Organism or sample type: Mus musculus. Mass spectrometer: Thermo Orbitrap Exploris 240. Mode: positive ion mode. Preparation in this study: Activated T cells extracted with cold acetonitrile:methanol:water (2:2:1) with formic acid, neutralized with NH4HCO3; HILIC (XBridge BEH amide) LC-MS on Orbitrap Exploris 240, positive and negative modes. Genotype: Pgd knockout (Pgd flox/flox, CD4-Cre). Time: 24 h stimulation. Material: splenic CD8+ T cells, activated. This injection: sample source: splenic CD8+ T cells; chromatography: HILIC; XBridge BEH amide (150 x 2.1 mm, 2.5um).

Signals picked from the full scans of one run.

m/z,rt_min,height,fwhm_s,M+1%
266.866,15.20,1.3e6,9,1
184.920,15.24,1.9e6,10,-
144.927,15.26,9.2e6,14,1
250.892,15.26,2.9e6,10,2
290.884,15.26,1.1e6,9,-
120.966,15.27,7.7e5,14,-
128.953,15.29,3.2e7,5,-
202.969,15.29,3.2e6,17,3
242.962,15.29,2.3e6,15,3
266.923,15.29,1.6e6,13,3
332.895,15.30,7.4e5,11,-
284.973,15.32,4.9e6,20,6
340.882,15.32,1.3e6,12,3
128.954,15.33,3.8e7,4,-
234.918,15.33,7.2e6,18,2
168.946,15.33,4.2e6,16,-
274.910,15.33,3.0e6,15,-
308.934,15.33,1.7e6,18,-
186.995,15.35,5.3e7,7,-
390.937,15.35,1.0e6,19,-
128.954,15.37,4.9e7,8,-
318.900,15.37,1.8e6,14,3
366.976,15.38,1.5e6,22,-
173.078,15.43,1.5e6,49,-
448.979,15.43,8.9e5,27,-
186.995,15.44,8.7e7,6,-
144.985,15.44,4.1e6,9,-
520.920,15.44,8.4e5,33,-
438.917,15.46,1.1e6,36,-
504.889,15.46,9.5e5,34,-
128.954,15.47,4.9e7,5,-
250.949,15.47,1.4e7,36,-
186.995,15.52,1.1e8,5,-
624.931,15.55,9.6e5,28,-
542.928,15.56,9.9e5,30,-
481.917,15.58,8.4e5,27,-
269.010,15.62,1.0e6,5,-
128.954,15.64,5.0e7,5,-
458.946,15.64,2.7e6,28,-
574.911,15.64,1.4e6,25,-
186.991,15.64,1.2e6,16,-
510.938,15.64,6.9e5,25,-
728.916,15.65,1.0e6,26,-
645.434,15.65,9.3e5,21,-
706.934,15.65,7.4e5,26,-
254.983,15.67,1.2e6,26,-
187.001,15.67,1.1e6,25,-
144.985,15.68,5.4e6,15,-
186.995,15.70,1.4e8,11,-
269.006,15.70,1.3e6,18,-
187.991,15.70,9.7e5,32,-
509.948,15.71,6.3e6,21,-
738.918,15.71,1.3e6,21,-
674.456,15.71,1.2e6,17,-
697.916,15.71,1.0e6,24,-
646.913,15.71,9.7e5,27,-
948.985,15.71,9.1e5,15,30
292.960,15.73,4.1e7,28,-
226.988,15.73,3.8e7,32,-
456.966,15.73,2.9e7,24,8
620.973,15.73,1.9e7,19,12
270.002,15.73,1.4e7,25,16
434.008,15.73,6.5e6,22,21
550.950,15.73,5.6e6,20,-
427.945,15.73,3.1e6,23,-
521.929,15.73,3.0e6,23,-
516.987,15.73,2.7e6,25,10
578.962,15.73,2.3e6,25,-
472.998,15.73,2.2e6,24,-
767.939,15.73,1.6e6,17,-
615.913,15.73,1.6e6,25,-
386.944,15.73,1.4e6,24,-
731.997,15.73,1.1e6,13,53
457.468,15.73,1.0e6,18,-
779.919,15.73,9.7e5,19,-
686.436,15.73,9.0e5,20,-
756.459,15.73,8.5e5,16,-
562.931,15.74,6.6e6,25,-
644.934,15.74,6.3e6,22,11
468.947,15.74,5.5e6,22,6
591.952,15.74,4.9e6,18,-
496.959,15.74,4.0e6,28,-
415.965,15.74,2.3e6,19,-
580.472,15.74,1.7e6,17,-
510.450,15.74,1.6e6,20,-
269.008,15.74,1.6e6,25,-
592.452,15.74,1.5e6,19,-
486.489,15.74,1.1e6,16,37
849.942,15.74,9.8e5,16,22
837.961,15.74,9.1e5,15,55
604.433,15.74,8.5e5,22,-
522.430,15.74,7.2e5,23,-
861.922,15.74,7.2e5,18,-
797.460,15.74,6.9e5,16,49
374.963,15.76,3.1e7,27,7
538.969,15.76,2.8e7,21,10
679.015,15.76,1.2e7,16,17
187.999,15.76,5.9e6,28,16
632.953,15.76,3.7e6,17,12
843.021,15.76,3.1e6,15,23
